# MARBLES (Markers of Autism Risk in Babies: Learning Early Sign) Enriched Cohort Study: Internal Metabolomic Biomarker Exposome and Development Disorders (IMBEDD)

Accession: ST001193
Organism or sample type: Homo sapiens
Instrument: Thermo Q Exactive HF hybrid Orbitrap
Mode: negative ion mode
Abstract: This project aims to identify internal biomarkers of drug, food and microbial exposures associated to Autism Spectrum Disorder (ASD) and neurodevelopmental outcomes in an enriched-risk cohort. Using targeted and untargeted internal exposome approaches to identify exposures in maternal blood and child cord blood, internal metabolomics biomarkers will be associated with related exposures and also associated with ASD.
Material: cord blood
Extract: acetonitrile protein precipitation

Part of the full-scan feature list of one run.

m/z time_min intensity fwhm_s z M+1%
140.986 0.05 4.4e6 4 - -
112.986 0.06 1.7e6 4 - -
89.024 0.08 4.0e6 2 - -
89.024 0.10 3.8e6 3 - -
91.004 0.10 1.5e6 4 - -
112.986 0.11 1.7e6 3 - -
140.986 0.12 4.3e6 3 - -
140.986 0.16 4.5e6 3 - -
89.024 0.16 3.7e6 3 - -
91.004 0.16 1.5e6 2 - -
112.986 0.19 1.7e6 4 - -
89.024 0.23 3.7e6 4 - -
112.986 0.23 1.6e6 1 - -
94.981 0.24 1.3e6 2 - -
112.986 0.28 1.8e6 2 - -
94.981 0.28 1.4e6 4 - -
96.960 0.33 1.9e7 2 1 0
224.062 0.33 1.6e6 5 2 21
194.928 0.33 9.8e5 2 - -
112.937 0.33 7.7e5 3 - -
174.938 0.33 7.5e5 2 - -
216.909 0.33 6.8e5 3 - -
231.051 0.33 5.0e5 5 2 23
89.024 0.34 4.6e6 4 - -
91.004 0.34 2.0e6 21 - -
164.948 0.34 7.0e5 4 - -
246.075 0.34 6.7e5 5 2 21
245.067 0.34 5.7e5 4 2 27
112.986 0.34 2.8e6 10 - -
238.078 0.34 4.5e5 4 - -
239.085 0.34 1.9e6 4 2 24
279.614 0.35 5.1e5 3 1 5
140.986 0.36 5.0e6 2 - -
425.018 0.48 4.2e5 3 - -
117.277 0.50 1.1e6 1 - -
117.276 0.50 5.8e5 2 - -
117.298 0.50 5.0e5 1 - -
214.596 0.51 2.3e6 2 - -
166.008 0.51 5.2e5 4 - -
239.076 0.51 4.4e5 4 - -
233.078 0.51 1.7e6 3 1 13
156.023 0.51 1.4e6 2 - -
260.609 0.51 1.0e6 4 - -
223.054 0.51 7.9e5 3 - -
263.131 0.51 7.1e5 4 2 34
203.067 0.51 4.0e5 5 - -
89.024 0.51 4.0e7 2 - -
696.774 0.51 6.5e5 8 2 75
164.012 0.52 2.3e7 6 - -
238.078 0.52 4.4e6 14 - -
659.069 0.52 2.4e6 6 1 28
117.278 0.52 1.9e6 2 - -
225.060 0.52 1.5e6 5 - -
145.038 0.52 1.4e6 5 - -
583.175 0.52 8.7e5 7 1 19
303.109 0.52 8.4e5 4 2 25
329.139 0.52 6.2e5 3 - -
291.076 0.52 5.7e5 2 - -
328.917 0.52 4.9e5 6 - -
291.053 0.52 4.4e5 2 - -
622.126 0.52 6.5e5 7 1 35
331.027 0.52 6.2e5 7 - -
222.092 0.53 4.4e5 8 - -
330.034 0.53 7.9e6 7 - -
164.513 0.53 2.3e6 6 - -
233.078 0.53 1.8e6 5 - -
643.092 0.53 1.5e6 5 1 35
494.049 0.53 8.1e5 4 2 36
391.027 0.53 7.5e5 6 2 39
783.064 0.53 5.6e5 6 1 33
117.256 0.53 4.1e5 1 - -
375.036 0.54 5.2e6 7 - -
182.032 0.54 1.4e6 7 - -
254.072 0.54 1.2e6 14 - -
130.957 0.54 1.1e6 8 - -
354.994 0.54 1.1e6 7 1 22
329.532 0.54 9.2e5 4 - -
621.123 0.54 3.4e6 7 - -
232.059 0.54 3.3e6 16 - -
156.023 0.54 1.9e6 4 - -
314.056 0.54 1.7e6 7 - -
291.178 0.54 9.4e5 6 - -
486.060 0.54 7.4e5 3 - -
316.054 0.54 6.0e5 4 - -
288.619 0.54 4.7e5 4 - -
329.030 0.55 7.3e7 7 - -
333.023 0.55 1.7e6 7 1 13
951.163 0.55 4.4e5 4 1 46
117.304 0.55 4.3e5 2 - -
117.260 0.55 4.2e5 2 - -
132.954 0.55 4.2e5 8 - -
321.041 0.55 8.0e6 15 - -
426.998 0.55 1.7e6 6 - -
367.004 0.55 6.0e5 6 - -
323.037 0.55 4.1e5 7 - -
157.022 0.55 4.0e5 3 - -
224.564 0.55 4.1e6 6 - -
247.083 0.55 3.5e6 14 - -
365.007 0.55 1.6e6 6 - -
331.035 0.55 1.2e6 6 - -
117.299 0.55 7.8e5 2 - -
356.993 0.55 7.6e5 7 - -
146.867 0.55 5.4e5 4 - -
144.870 0.55 5.4e5 4 - -
165.014 0.55 4.1e5 6 - -
292.080 0.56 1.0e6 6 - -
376.039 0.56 8.2e5 6 - -
248.081 0.56 5.6e5 2 - -
264.988 0.56 4.2e5 3 - -
313.053 0.56 2.6e7 7 1 9
103.040 0.56 7.4e6 4 - -
343.995 0.56 7.0e6 7 - -
389.051 0.56 2.4e6 6 - -
352.997 0.56 1.9e6 7 - -
427.008 0.56 1.5e6 5 - -
239.049 0.56 1.5e6 10 - -
379.972 0.56 1.1e6 6 - -
117.300 0.56 1.0e6 2 - -
605.144 0.56 8.8e5 6 - -
419.062 0.56 8.1e5 6 - -
254.043 0.56 7.5e5 4 2 31
411.021 0.56 6.9e5 4 - -
492.000 0.56 6.3e5 5 - -
291.083 0.57 1.4e8 6 1 11
96.960 0.57 1.4e7 6 - -
215.067 0.57 5.2e6 7 - -
287.123 0.57 1.3e6 14 - -
232.049 0.57 1.2e6 14 - -
193.979 0.57 7.0e5 4 - -
184.986 0.57 4.0e5 4 - -
476.083 0.57 3.9e5 3 - -
246.075 0.57 9.7e6 15 - -
117.302 0.57 6.9e5 2 - -
255.080 0.57 4.9e5 6 - -
512.104 0.57 4.3e5 3 - -
101.024 0.58 1.3e6 14 - -
411.030 0.58 7.2e5 4 - -
98.956 0.58 6.6e5 5 - -
277.024 0.58 6.5e5 3 - -
514.110 0.58 5.4e5 2 - -
301.983 0.58 5.2e5 3 - -
615.280 0.58 4.1e5 2 - -
233.057 0.58 4.0e5 8 - -
515.113 0.58 5.2e6 3 1 11
96.970 0.58 3.5e6 7 - -
183.016 0.58 2.5e6 8 - -
132.946 0.58 2.0e6 4 - -
132.030 0.58 2.0e6 6 - -
112.937 0.58 1.6e6 6 - -
207.015 0.58 1.4e6 5 - -
177.004 0.58 1.3e6 5 - -
389.060 0.58 1.2e6 4 - -
257.053 0.58 1.0e6 3 - -
195.976 0.58 1.0e6 4 - -
344.999 0.58 8.4e5 7 - -
140.976 0.58 7.0e5 4 - -
142.973 0.58 6.8e5 4 - -
229.047 0.58 6.1e5 6 - -
154.028 0.58 5.4e5 4 - -
342.000 0.58 5.4e5 5 - -
193.024 0.58 5.2e5 6 - -
459.122 0.58 5.1e5 2 - -
167.028 0.58 4.9e5 5 - -
253.083 0.58 4.7e5 7 - -
460.125 0.58 4.6e5 2 - -
124.007 0.58 6.8e6 3 - -
509.093 0.58 4.1e6 3 1 20
146.046 0.58 3.4e6 6 - -
475.099 0.58 1.7e6 3 - -
209.030 0.58 1.5e6 6 - -
104.035 0.58 1.5e6 4 - -
339.052 0.58 9.9e5 4 - -
389.126 0.58 8.9e5 3 - -
454.045 0.58 8.7e5 2 - -
283.044 0.58 8.7e5 3 - -
315.057 0.58 8.5e5 6 - -
459.112 0.58 8.4e5 5 - -
151.063 0.58 8.2e5 7 - -
462.989 0.58 7.3e5 3 - -
499.136 0.58 7.2e5 2 - -
89.030 0.58 7.0e5 2 - -
232.561 0.58 6.8e5 9 2 36
695.180 0.58 6.5e5 2 - -
493.116 0.58 5.8e5 2 - -
277.033 0.58 5.5e5 3 - -
460.992 0.58 5.4e5 3 - -
247.094 0.58 5.3e5 4 - -
469.104 0.58 5.2e5 2 - -
464.986 0.58 5.1e5 3 - -
248.979 0.58 5.0e5 3 - -
448.089 0.58 4.8e5 2 - -
88.040 0.58 4.8e5 2 - -
701.200 0.58 4.6e5 2 - -
283.053 0.58 4.6e5 3 - -
199.969 0.58 4.4e5 5 - -
145.062 0.59 1.3e7 4 1 5
231.051 0.59 1.2e7 14 2 20
488.999 0.59 1.1e7 5 1 13
105.019 0.59 4.2e6 7 - -
245.569 0.59 2.2e6 14 - -
181.039 0.59 1.7e6 5 - -
217.049 0.59 1.4e6 5 - -
195.051 0.59 1.2e6 5 - -
163.025 0.59 1.1e6 5 - -
277.051 0.59 8.6e5 15 - -
216.043 0.59 6.1e5 4 - -
492.992 0.59 5.7e5 3 - -
303.980 0.59 5.2e5 3 - -
216.071 0.59 4.8e5 6 - -
246.982 0.59 4.3e5 2 - -
191.020 0.59 3.0e7 6 1 8
239.085 0.59 1.7e7 15 2 26
267.000 0.59 2.2e6 4 - -
260.980 0.59 2.1e6 4 - -
265.002 0.59 2.0e6 4 - -
165.041 0.59 1.6e6 5 - -
322.045 0.59 1.1e6 15 - -
219.034 0.59 9.3e5 5 - -
111.009 0.59 8.9e5 4 - -
131.046 0.59 8.2e5 4 - -
407.137 0.59 7.5e5 4 - -
147.030 0.59 6.8e5 4 - -
243.062 0.59 6.7e5 5 - -
295.062 0.59 5.0e5 3 - -
240.585 0.59 4.9e5 8 - -
403.114 0.59 4.6e5 4 - -
281.055 0.59 4.3e5 3 - -
681.052 0.59 4.0e5 1 - -
274.104 0.59 4.0e5 3 - -
424.118 0.59 3.9e5 5 - -
135.030 0.60 7.3e6 6 - -
222.047 0.60 5.3e6 7 - -
117.279 0.60 4.0e6 3 - -
128.035 0.60 3.9e6 8 - -
118.051 0.60 2.8e6 4 - -
258.982 0.60 2.0e6 4 - -
129.019 0.60 1.4e6 5 - -
133.014 0.60 1.2e6 6 - -
204.995 0.60 1.1e6 7 - -
161.009 0.60 7.8e5 4 - -
567.053 0.60 7.4e5 1 - -
170.833 0.60 6.9e5 4 - -
217.089 0.60 6.6e5 7 - -
168.836 0.60 6.2e5 3 - -
643.105 0.60 6.0e5 1 - -
375.029 0.60 5.6e5 2 - -
395.096 0.60 4.7e5 4 - -
247.078 0.60 4.6e5 3 - -
174.089 0.60 4.3e5 4 - -
200.049 0.60 4.1e5 5 - -
181.051 0.60 4.1e5 7 - -
221.053 0.60 2.2e8 7 1 0
215.033 0.60 1.8e8 7 1 7
313.065 0.60 9.3e6 3 1 9
90.028 0.60 3.1e6 13 - -
154.062 0.60 2.9e6 9 - -
349.042 0.60 2.1e6 2 - -
154.919 0.60 1.5e6 2 - -
251.013 0.60 1.2e6 15 - -
203.021 0.60 1.1e6 7 - -
573.073 0.60 1.1e6 2 - -
225.055 0.60 1.1e6 4 - -
373.021 0.60 9.5e5 3 - -
222.988 0.60 8.7e5 6 - -
183.036 0.60 6.8e5 4 - -
521.118 0.60 6.6e5 1 - -
216.970 0.60 6.6e5 7 - -
91.029 0.60 6.5e5 12 - -
156.916 0.60 4.9e5 2 - -
459.075 0.60 4.8e5 2 - -
223.029 0.60 4.7e5 2 - -
217.091 0.60 4.2e5 5 - -
167.021 0.61 3.8e7 9 1 6
220.050 0.61 1.7e7 7 - -
351.013 0.61 4.4e6 3 1 12
386.989 0.61 4.0e6 2 1 11
371.024 0.61 2.8e6 2 - -
279.039 0.61 2.7e6 6 1 14
187.007 0.61 2.7e6 5 - -
335.047 0.61 2.6e6 4 - -
117.300 0.61 1.7e6 4 - -
181.966 0.61 1.5e6 3 - -
512.978 0.61 1.2e6 4 - -
219.046 0.61 1.1e6 6 - -
371.012 0.61 8.8e5 2 - -
200.932 0.61 7.1e5 1 - -
198.935 0.61 6.6e5 1 - -
589.035 0.61 6.4e5 1 - -
351.039 0.61 6.1e5 3 - -
117.236 0.61 5.9e5 1 - -
156.925 0.61 5.1e5 2 - -
204.005 0.61 4.6e5 2 - -
224.062 0.61 1.8e7 15 - -
335.035 0.61 1.5e6 3 - -
238.579 0.61 1.4e6 4 - -
338.967 0.61 1.4e6 2 - -
154.928 0.61 1.3e6 5 - -
466.930 0.61 1.3e6 3 - -
392.994 0.61 1.2e6 2 - -
444.948 0.61 1.0e6 2 - -
428.983 0.61 9.7e5 2 - -
205.887 0.61 8.3e5 2 - -
203.890 0.61 8.0e5 2 - -
394.991 0.61 6.5e5 2 - -
223.113 0.61 5.5e5 6 - -
287.625 0.61 5.5e5 6 - -
241.119 0.61 4.9e5 4 - -
190.039 0.61 4.7e5 2 - -
452.949 0.61 4.4e5 2 - -
89.024 0.62 8.9e7 9 - -
125.001 0.62 4.2e6 6 - -
117.278 0.62 4.1e6 2 - -
87.009 0.62 4.0e6 12 - -
199.038 0.62 3.4e6 7 - -
202.998 0.62 2.9e6 8 - -
246.577 0.62 2.3e6 14 - -
117.277 0.62 2.0e6 2 - -
272.991 0.62 1.6e6 6 - -
336.970 0.62 1.2e6 3 - -
468.927 0.62 1.1e6 3 - -
330.950 0.62 8.7e5 3 - -
223.112 0.62 8.6e5 8 - -
524.888 0.62 7.7e5 3 - -
446.945 0.62 7.6e5 1 - -
117.256 0.62 7.1e5 3 - -
204.067 0.62 6.0e5 6 - -
482.811 0.62 5.9e5 1 - -
239.925 0.62 5.3e5 2 - -
236.856 0.62 5.2e5 1 - -
117.237 0.62 5.1e5 3 - -
394.929 0.62 4.8e5 3 - -
149.046 0.62 4.8e5 4 - -
299.881 0.62 4.3e5 2 - -
533.817 0.62 4.3e5 1 - -
232.054 0.62 4.1e5 4 - -
141.014 0.62 4.0e5 4 - -
408.971 0.62 2.3e6 3 - -
510.981 0.62 2.1e6 5 - -
253.065 0.62 1.6e6 14 - -
401.117 0.62 1.3e6 5 - -
117.258 0.62 1.2e6 2 - -
173.009 0.62 1.2e6 6 - -
287.612 0.62 9.7e5 11 - -
450.965 0.62 9.6e5 3 - -
540.769 0.62 9.6e5 1 - -
526.885 0.62 9.6e5 2 - -
584.844 0.62 7.3e5 2 - -
543.728 0.62 7.1e5 1 - -
452.962 0.62 6.5e5 3 - -
272.843 0.62 6.3e5 4 - -
268.065 0.62 6.3e5 2 - -
395.003 0.62 5.7e5 2 - -
318.938 0.62 5.6e5 5 - -
542.766 0.62 5.5e5 2 - -
396.926 0.62 5.3e5 3 - -
430.980 0.62 5.3e5 2 - -
535.814 0.62 5.1e5 1 - -
212.840 0.62 5.6e6 4 - -
224.564 0.62 4.2e6 9 - -
393.006 0.62 1.5e6 5 - -
239.059 0.62 1.1e6 7 - -
545.724 0.62 1.0e6 2 - -
332.947 0.62 9.8e5 3 - -
796.423 0.62 8.7e5 3 - -
469.110 0.62 8.0e5 5 - -
410.968 0.62 7.9e5 3 - -
547.722 0.62 6.9e5 2 - -
485.769 0.62 6.0e5 1 - -
234.859 0.62 5.7e5 2 - -
189.041 0.62 5.4e5 4 - -
330.801 0.62 5.0e5 2 - -
538.772 0.62 5.0e5 1 - -
207.884 0.62 4.5e5 2 - -
439.719 0.62 4.5e5 1 - -
564.782 0.62 4.5e5 2 - -
268.801 0.63 1.9e7 4 - -
150.887 0.63 1.4e7 4 - -
152.884 0.63 1.3e7 4 - -
270.798 0.63 1.3e7 4 - -
210.842 0.63 1.2e7 4 - -
266.804 0.63 1.2e7 4 - -
208.845 0.63 9.0e6 4 - -
328.757 0.63 6.5e6 3 - -
154.881 0.63 4.4e6 4 - -
502.632 0.63 2.9e6 3 - -
330.754 0.63 2.8e6 3 - -
560.592 0.63 2.6e6 3 - -
558.595 0.63 1.9e6 3 - -
388.712 0.63 1.8e6 3 - -
279.012 0.63 1.8e6 5 - -
568.941 0.63 1.4e6 5 - -
281.009 0.63 1.3e6 5 - -
564.586 0.63 1.3e6 2 - -
201.035 0.63 1.2e6 7 - -
247.585 0.63 1.2e6 8 - -
221.073 0.63 1.1e6 5 - -
552.677 0.63 1.0e6 2 - -
794.426 0.63 9.9e5 2 - -
244.059 0.63 9.3e5 14 - -
555.636 0.63 9.1e5 2 - -
